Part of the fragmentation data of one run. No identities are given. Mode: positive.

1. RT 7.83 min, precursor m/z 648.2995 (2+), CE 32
Dominant at m/z 110.0716 129.1022.
Major at m/z 101.0709 102.0555 120.0813 136.0754 462.2978 596.7910 597.2869 639.2936 639.7949 644.9396.
Minor at m/z 130.0501 147.0768 201.1225 233.1656 240.1360 533.2758 551.2644 587.7826 644.7355 694.3696.

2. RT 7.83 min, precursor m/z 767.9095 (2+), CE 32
Dominant at m/z 110.0715 129.1021 136.0757 235.1444.
Major at m/z 120.0812 147.0766 226.1198 243.1415 263.1383 460.2526 767.9038 1031.5293 1272.6598.
Minor at m/z 130.0501 161.0934 185.1651 195.0854 215.1390 245.0761 275.1706 389.2095 636.8398.

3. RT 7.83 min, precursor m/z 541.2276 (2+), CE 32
Dominant at m/z 360.1752 519.2342.
Major at m/z 84.0804 110.0714 129.1018 338.6525 360.6717 381.1857 381.6823 433.2044 454.7075 519.7345 541.2343.
Minor at m/z 84.0439 86.0963 101.0700 102.0550 112.0871 359.6695 372.1742 497.7256 768.7512.

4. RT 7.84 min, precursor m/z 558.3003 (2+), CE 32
Dominant at m/z 84.0445 84.0811 86.0965 110.0716.
Major at m/z 101.0708 120.0817 129.1030 133.0615 136.0752 201.1236 694.3514.
Minor at m/z 87.0553 204.1023 215.7870 217.0818 226.1195 284.1021 299.1494 302.7960 513.2079 587.3071 800.4126.

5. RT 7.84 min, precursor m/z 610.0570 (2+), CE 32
Dominant at m/z 86.0965 110.0715 120.0808 129.1017.
Major at m/z 101.0716 136.0753 195.0885.
Minor at m/z 117.0740 119.0816 130.0866 156.0805 170.5651 171.1189 176.1109 181.0596 201.1246 226.1198 233.1666 245.0808 302.7765 593.3015 597.2867.

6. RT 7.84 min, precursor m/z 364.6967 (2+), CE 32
Dominant at m/z 110.0713 136.0757.
Major at m/z 165.0552 167.0924 178.0604 182.0823 195.0874 299.2018 323.6870 336.9289 337.6804 346.6878 347.1841 376.1615 617.3326.
Minor at m/z 81.0704 84.0809 107.0861 338.1836 408.2660 465.3018 618.3264.

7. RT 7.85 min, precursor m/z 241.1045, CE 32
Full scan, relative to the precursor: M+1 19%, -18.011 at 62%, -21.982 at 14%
Dominant at m/z 183.9124 241.1038.
Major at m/z 105.0337 201.9228 227.0186 227.9389 229.0009.
Minor at m/z 60.9814 156.0135 165.9000 210.9879 211.0278 215.9801 223.1580.

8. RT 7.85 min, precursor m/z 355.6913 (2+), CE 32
Dominant at m/z 86.0968 110.0716 136.0756 195.0877.
Major at m/z 73.0287 122.0704 134.1178 162.1138 165.0576 165.0884 167.0929 178.0622 182.0806 233.1182 299.1970 337.6818 338.1779 341.8181 376.1632.
Minor at m/z 341.2369 346.6795 352.3231.

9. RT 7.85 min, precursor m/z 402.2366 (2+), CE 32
Dominant at m/z 402.2373.
Major at m/z 84.0809 129.1020 444.2856.
Minor at m/z 84.0444 110.0711 130.0873 147.1131 195.0885 393.2298 426.2739 511.2883 529.3005.
Trace at m/z 225.1188 240.1338 299.1989 317.2168 342.2328 384.7213 444.4153 639.3495 657.3637.

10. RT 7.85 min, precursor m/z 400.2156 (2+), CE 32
Dominant at m/z 109.7233 110.0716 136.0755 221.1070 249.0957 271.2041 302.7855 391.2076 430.1793 560.9545.
Major at m/z 59.6877 61.8848 66.1045 84.4506 216.3416.

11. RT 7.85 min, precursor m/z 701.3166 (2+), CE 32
Dominant at m/z 110.0715 201.1234 852.1324 852.4737.
Major at m/z 101.0711 129.1024 132.1019 249.1243 293.1124 809.4523 809.7867 852.8074 890.1648 963.3915.
Minor at m/z 136.0746 229.1174 462.2912 639.6064 827.7748 853.1375 889.8237 890.5046.

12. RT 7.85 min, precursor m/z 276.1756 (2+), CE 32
Dominant at m/z 84.0810 130.0657 208.8826 214.6495 215.1519 237.6516 244.0384.
Major at m/z 72.9376 87.2444 93.1684 187.0961 218.8674 223.6555 236.8799 237.9149 262.8929 276.1717 465.7093.

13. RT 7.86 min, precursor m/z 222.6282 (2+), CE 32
Dominant at m/z 225.0430.
Minor at m/z 207.0324 227.0217.
Trace at m/z 209.0112.

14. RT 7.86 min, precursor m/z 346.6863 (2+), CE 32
Dominant at m/z 85.0284 203.1294.
Major at m/z 60.0808 110.0720 121.1014 136.0768 139.1119 185.1184 277.0314 287.1494 461.3034 671.3433.
Minor at m/z 74.0594 81.0700 95.0856 195.0884 216.0732 242.1547 302.8051 590.3327 596.3278 617.3366.

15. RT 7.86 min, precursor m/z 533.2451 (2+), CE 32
Dominant at m/z 110.0716 511.2513 511.7570.
Major at m/z 84.0446 86.0963 98.0964 120.0810 129.1034 136.0768.
Minor at m/z 84.0804 302.8036 364.3938 601.0004.

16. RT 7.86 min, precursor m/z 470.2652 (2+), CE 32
Dominant at m/z 426.2735 470.2621.
Major at m/z 110.0710 204.1372 455.8882.
Minor at m/z 70.0649 81.7759 84.0803 86.0961 120.0814 135.7914 173.8224 203.8810 212.1180 221.8491 226.1323 226.2996 227.1397 240.1408 299.1928 407.8421.

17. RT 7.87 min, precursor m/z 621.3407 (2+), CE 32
Dominant at m/z 86.0965 110.0714 120.0809 129.1024 621.3351.
Major at m/z 101.0706 102.0552 136.0755 195.0860 609.2809.
Minor at m/z 130.0496 185.1655 226.1194 608.7760 673.3085 673.8069 674.3049 714.3228 763.8643 764.3610 820.4028 820.9016.

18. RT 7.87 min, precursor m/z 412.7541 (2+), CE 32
Dominant at m/z 394.2301.
Major at m/z 74.0601 84.0443 86.0967 203.1041 301.1409 412.7526 594.4089.
Minor at m/z 101.0695 103.0524 132.1019 140.0704 168.0655 231.0980 347.2033 352.2494 395.2328 403.7515 435.3279 481.3348 595.4095 723.4490.

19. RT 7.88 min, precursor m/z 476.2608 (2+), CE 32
Dominant at m/z 173.1288.
Major at m/z 86.0967 101.0713 201.1236 751.3934.
Minor at m/z 84.0447 84.0806 87.0554 110.0716 120.0808 128.1077 129.1028 147.1139 174.1312 207.1126 235.1076 363.1673 389.2360 752.3914.
Trace at m/z 130.0871 258.1443 276.1477.

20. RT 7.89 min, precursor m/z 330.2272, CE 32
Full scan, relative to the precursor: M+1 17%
Dominant at m/z 85.0285.
Major at m/z 82.8411 133.1004 143.2858 241.6869.
Minor at m/z 56.2052.

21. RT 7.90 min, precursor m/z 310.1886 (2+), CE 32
Dominant at m/z 110.0715 156.0768 169.0615 208.8869 296.9179.
Major at m/z 50.4080 67.9314.

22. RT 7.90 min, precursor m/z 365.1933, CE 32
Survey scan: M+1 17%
Dominant at m/z 365.1936.
Trace at m/z 110.0717 336.9341 347.1815.

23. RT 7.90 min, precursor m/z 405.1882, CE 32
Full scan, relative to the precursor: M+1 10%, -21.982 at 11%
Dominant at m/z 405.1883.
Minor at m/z 277.1049.
Trace at m/z 161.0211 246.8725 260.1002 289.1064 387.1775 395.3540 401.3889.

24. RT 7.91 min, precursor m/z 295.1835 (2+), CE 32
Dominant at m/z 249.1786 272.1813 295.1878.
Major at m/z 190.8738 208.8834 236.8802 249.6809 250.8936 262.8941 268.9050 272.6826.
Minor at m/z 110.0714 115.8248 172.0298 205.0686 216.1455 240.1721 248.9016 254.8878 263.1770 281.9116 467.2608.

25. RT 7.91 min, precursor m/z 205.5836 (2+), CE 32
Dominant at m/z 131.0493 145.9668 177.9566 190.9969 191.9718.
Major at m/z 84.0446 127.9562 159.9462 163.9773.
Minor at m/z 67.9350 83.9296 84.9599 101.9409 102.9480 116.0532 128.0364 141.9356 144.9587 149.0240 172.9864 173.9601 187.0019.

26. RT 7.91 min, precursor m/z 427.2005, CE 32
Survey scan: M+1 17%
Dominant at m/z 365.1714 409.1970.
Major at m/z 70.0650 104.8902 215.9377 253.1117 367.1157 413.1280.

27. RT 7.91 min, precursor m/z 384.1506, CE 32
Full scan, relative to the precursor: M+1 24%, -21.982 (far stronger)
Dominant at m/z 384.1499.
Major at m/z 160.0346.
Trace at m/z 92.0567 110.0716 287.1024.

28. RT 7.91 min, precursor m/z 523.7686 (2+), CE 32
Dominant at m/z 84.0442 86.0966 110.0716 120.0809 159.0919.
Major at m/z 75.1921 84.0810 87.0556 118.0858 129.1033 136.0762 188.1032 201.1219 209.0905 220.1782 322.5204 456.7050 514.7512 515.2604 702.3986 709.3536 831.4201.

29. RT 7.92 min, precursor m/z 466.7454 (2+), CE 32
Dominant at m/z 74.0601 118.0860 159.0923 203.1025 231.0975 702.3920.
Major at m/z 72.0808 84.0445 102.0549 130.0656 140.0700 168.0657 185.0930 269.1251 287.1394 351.1910 394.2071 408.2139 466.7490 516.2461 629.3281 703.4019.

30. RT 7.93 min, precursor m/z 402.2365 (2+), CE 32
Dominant at m/z 402.2371.
Major at m/z 84.0809 129.1024 444.2852.
Minor at m/z 84.0442 110.0714 130.0863 147.1127 195.0876 299.2012 317.2102 393.2262 426.2733 511.2892 529.3029.
Trace at m/z 240.1336 332.1877 384.7223 393.7247 445.2846 639.3607 640.3259.

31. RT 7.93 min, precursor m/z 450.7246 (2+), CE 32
Dominant at m/z 72.0809 334.2017 403.2292.
Major at m/z 251.1379 256.1302 274.1902 284.1274 287.1382 316.1901 432.2794 518.2573 617.3222.
Minor at m/z 70.0656 81.0701 88.0397 152.0699 212.1405 239.1017 239.1504 302.7958 335.2052 398.6975.

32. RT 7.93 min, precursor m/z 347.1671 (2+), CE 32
Dominant at m/z 347.1635.
Major at m/z 671.3437.
Minor at m/z 70.4103 84.0804 89.5654 120.5732 126.9200 329.1737 330.2040 672.3596.

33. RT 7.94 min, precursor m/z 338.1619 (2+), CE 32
Dominant at m/z 84.0811 653.3286.
Major at m/z 52.1567 56.8964 62.7392 65.4935 89.0047 89.5551 154.3159 196.4107 218.8684.

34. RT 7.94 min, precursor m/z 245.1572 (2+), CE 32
Dominant at m/z 70.0653 120.0808.
Major at m/z 154.0736 217.1323.
Minor at m/z 98.0597 172.1124 183.9125 199.9446 217.9538 218.8697 220.8841 231.0486 236.1517.
Trace at m/z 61.2783 113.0340 201.9227 203.8802 212.9466 213.0422 213.9609 231.9702 302.8083.

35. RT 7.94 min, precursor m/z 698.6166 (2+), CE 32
Dominant at m/z 110.0715 120.0811.
Major at m/z 129.1024 136.0756 201.1232 233.1657 677.3270 916.4433 916.9423.
Minor at m/z 101.0701 102.0548 130.0498 147.0772 213.0993 249.1012 261.1592 284.1384 692.0146 692.3427 845.1103 865.9623 915.9470.

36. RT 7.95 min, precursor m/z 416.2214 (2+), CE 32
Dominant at m/z 72.0809 118.0864 159.0918 334.6797.
Major at m/z 70.0654 84.0445 86.0966 112.0874 130.0653 187.0868 397.1828 482.2726 510.2664 696.3467.
Minor at m/z 102.0550 115.0863 132.0810 241.0829 287.1405 335.1803 343.6855 348.6755.

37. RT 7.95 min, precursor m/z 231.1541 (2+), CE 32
Dominant at m/z 105.0336 217.0390.
Major at m/z 84.0806 199.0247 203.0171 213.1416 222.1495.
Minor at m/z 54.7256 81.0701 84.9595 86.0962 93.0694 96.3251 104.0444 109.0645 130.0845 170.9152 183.9106 185.0068 192.9102 249.0206 359.0727.

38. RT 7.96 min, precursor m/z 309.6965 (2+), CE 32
Dominant at m/z 84.0805 110.0717 300.6903 309.6958.
Major at m/z 72.9370 129.1014 130.0872 156.0778 190.8724 208.8835 218.8698 236.8776 262.8943 263.8911 266.1603 284.1736 291.6870 299.2025 301.1906 317.2104.
Minor at m/z 102.9492 147.1144.

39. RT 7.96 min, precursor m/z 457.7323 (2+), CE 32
Dominant at m/z 72.0809 631.3403.
Major at m/z 201.1227 212.1403 256.1291 403.2312 532.2738.
Minor at m/z 87.0556 88.0392 152.0716 157.0612 229.1178 239.1025 240.1378 251.1403 274.1881 284.1242 287.1351 405.7029 440.2137 533.2764 632.3477.

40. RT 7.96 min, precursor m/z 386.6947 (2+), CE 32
Dominant at m/z 84.0445 86.0965.
Major at m/z 101.0709 132.1020 197.1288 241.1198 243.1313 298.1407.
Minor at m/z 129.0652 141.0664 156.1033 169.1343 210.0883 213.1242 242.1485 248.1147 254.1511 257.1228 265.6320 357.1779 367.1641 385.1685.

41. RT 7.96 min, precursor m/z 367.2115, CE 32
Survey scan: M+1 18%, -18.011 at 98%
Dominant at m/z 110.0713 313.1803 331.1915.
Major at m/z 55.0610 56.9352 81.0699 86.0962 106.0280 113.9539 131.0856 145.1007 147.0791 171.1169 177.0510 225.1646 284.1189.

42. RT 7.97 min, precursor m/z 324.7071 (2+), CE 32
Dominant at m/z 194.1157 237.1219 315.7016.
Major at m/z 175.1171 202.8748 254.1463 292.6998 302.1191 306.6948 307.1963 316.2021 324.7052.
Minor at m/z 62.7438 70.0658 97.0651 104.6788 110.0718 112.0868 218.8671 296.9516 315.1904 581.2402.

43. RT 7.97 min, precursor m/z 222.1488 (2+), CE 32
Dominant at m/z 225.0430.
Minor at m/z 207.0317 227.0231.
Trace at m/z 84.0445 84.0807 213.1438.

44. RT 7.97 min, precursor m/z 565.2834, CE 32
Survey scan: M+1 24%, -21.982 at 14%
Dominant at m/z 565.2831.
Trace at m/z 86.0963 110.0714 129.1027.

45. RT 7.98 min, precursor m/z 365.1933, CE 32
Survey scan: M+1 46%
Dominant at m/z 218.8699 302.8029 336.9323.
Major at m/z 347.1822.

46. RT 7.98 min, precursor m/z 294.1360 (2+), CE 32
Dominant at m/z 294.1343 565.2829.
Major at m/z 566.2886.
Minor at m/z 248.8988.
Trace at m/z 230.8900 565.4700.

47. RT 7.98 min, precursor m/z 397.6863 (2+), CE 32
Dominant at m/z 86.0964 337.1730.
Major at m/z 375.6896.
Minor at m/z 84.0445 101.0706 112.1122 132.1021 156.1019 169.1338 197.1291 213.1230 310.6375 319.1478 338.1781 367.1773 376.1873 395.1668 491.2191 554.2490 619.2702 620.2626 637.2907.

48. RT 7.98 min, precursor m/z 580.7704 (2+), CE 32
Dominant at m/z 120.0811.
Major at m/z 267.1335 640.2797 850.4192.
Minor at m/z 84.0448 86.0965 121.0838 129.1023 136.0759 176.1063 183.1498 249.1249 320.6430 369.1674 411.7138 526.2381 549.7667 612.2869 641.2836 684.2745 822.4156 851.4158.

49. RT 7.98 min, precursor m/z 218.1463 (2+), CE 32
Dominant at m/z 138.0913 195.1435 205.0127.
Major at m/z 84.0805 99.0799 118.0752 129.0909 152.0893 187.0024 187.1467 195.6443 209.1407.
Minor at m/z 71.0856 100.0837 129.0717 131.0835 186.0067 187.9762 188.1362 190.0240 204.0171 418.2587.

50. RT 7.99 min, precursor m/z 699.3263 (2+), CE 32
Dominant at m/z 110.0716 201.1238 677.3307 851.1139 851.4560.
Major at m/z 101.0713 120.0810 129.1024 132.1023 136.0751 213.0980 233.1654 460.2807 677.8278 808.4324 808.7695 814.1595 814.4276 851.7897 888.8542 916.9460 917.4408.

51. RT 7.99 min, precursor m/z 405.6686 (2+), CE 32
Dominant at m/z 327.1312 383.6747.
Major at m/z 86.0966 304.6267 318.6198 327.6343 384.1722.
Minor at m/z 106.7926 120.0817 185.2055 197.5558 225.0932 240.1005 247.5881 248.0933 254.0974 261.5832 270.5904 304.1326 318.1280 375.6729 688.4352.

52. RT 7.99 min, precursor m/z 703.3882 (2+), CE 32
Dominant at m/z 110.0714 703.3826.
Major at m/z 120.0810 129.1022 165.1032 201.1247.
Minor at m/z 101.0711 132.1026 136.0762 156.0758 185.1664 186.1252 234.1121 237.1293 240.1344 276.1365 381.1729 567.2836 760.4252 814.0959 846.4309 856.4512.

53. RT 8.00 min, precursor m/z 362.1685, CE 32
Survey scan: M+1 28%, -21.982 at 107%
Dominant at m/z 362.1651.
Minor at m/z 138.0519 265.1173 312.8860.

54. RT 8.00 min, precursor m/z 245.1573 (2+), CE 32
Dominant at m/z 236.1521.
Major at m/z 70.0653 81.0702 112.0870 114.1026 120.0802 183.9123 194.1237 199.9445 217.9550 218.8700 227.1443 231.0477 236.6549 260.2019.
Minor at m/z 113.0349 119.0700 175.1180 201.9242 213.9601 214.1575 231.9713.

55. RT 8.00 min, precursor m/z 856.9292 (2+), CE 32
Dominant at m/z 120.0810 129.1024 666.3213 765.3917 856.9220.
Major at m/z 136.0757 147.0767 176.1071 221.1292 226.1224 231.1132 243.1456 244.0921 245.0756 261.1197 358.1610 389.2101 503.2557 649.2936 667.3244 848.4232 878.4678.

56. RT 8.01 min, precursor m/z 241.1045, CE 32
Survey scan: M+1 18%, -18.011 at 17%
Dominant at m/z 241.1045.
Major at m/z 105.0336.
Minor at m/z 183.9126 201.9227 208.9898 227.0261 227.9392 229.0006.
Trace at m/z 55.9351 81.0330 106.0365 121.1009 169.9248 210.9882 211.0280 212.9806 223.1595 224.9257 227.0016 229.9156.

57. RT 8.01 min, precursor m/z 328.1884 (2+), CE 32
Dominant at m/z 305.1858 328.1914.
Major at m/z 110.0717 273.1777 282.1828 296.1807 305.6888 319.1833.
Minor at m/z 125.0959 264.1731 273.6786 282.6858 296.6786 319.6814.
Trace at m/z 97.1019 103.0536 105.0697 107.0487 131.0496 264.6747 436.2864 500.3065.

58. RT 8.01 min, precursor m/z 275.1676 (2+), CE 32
Dominant at m/z 213.6424 236.6452 242.9331 260.9008.
Major at m/z 84.9592 141.8637 247.0487 265.6769 424.2109.

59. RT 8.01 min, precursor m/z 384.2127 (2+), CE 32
Dominant at m/z 384.2167.
Major at m/z 71.7317 84.0457 175.1194 176.1246 225.0923 243.1043 247.4320 327.1423 375.2033 375.7032 459.2149.
Minor at m/z 55.2898.

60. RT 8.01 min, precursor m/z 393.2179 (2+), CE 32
Dominant at m/z 259.0844.
Major at m/z 69.8481 78.9390 119.7987 175.1203 175.2890 242.4895 459.2163.

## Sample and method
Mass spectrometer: Thermo Q Exactive HF-X Orbitrap
Run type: pooled QC
Sample: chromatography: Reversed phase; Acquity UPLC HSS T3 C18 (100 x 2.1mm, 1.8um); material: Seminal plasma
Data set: Sperm Environmental Epigenetics and Development Study (SEEDS)
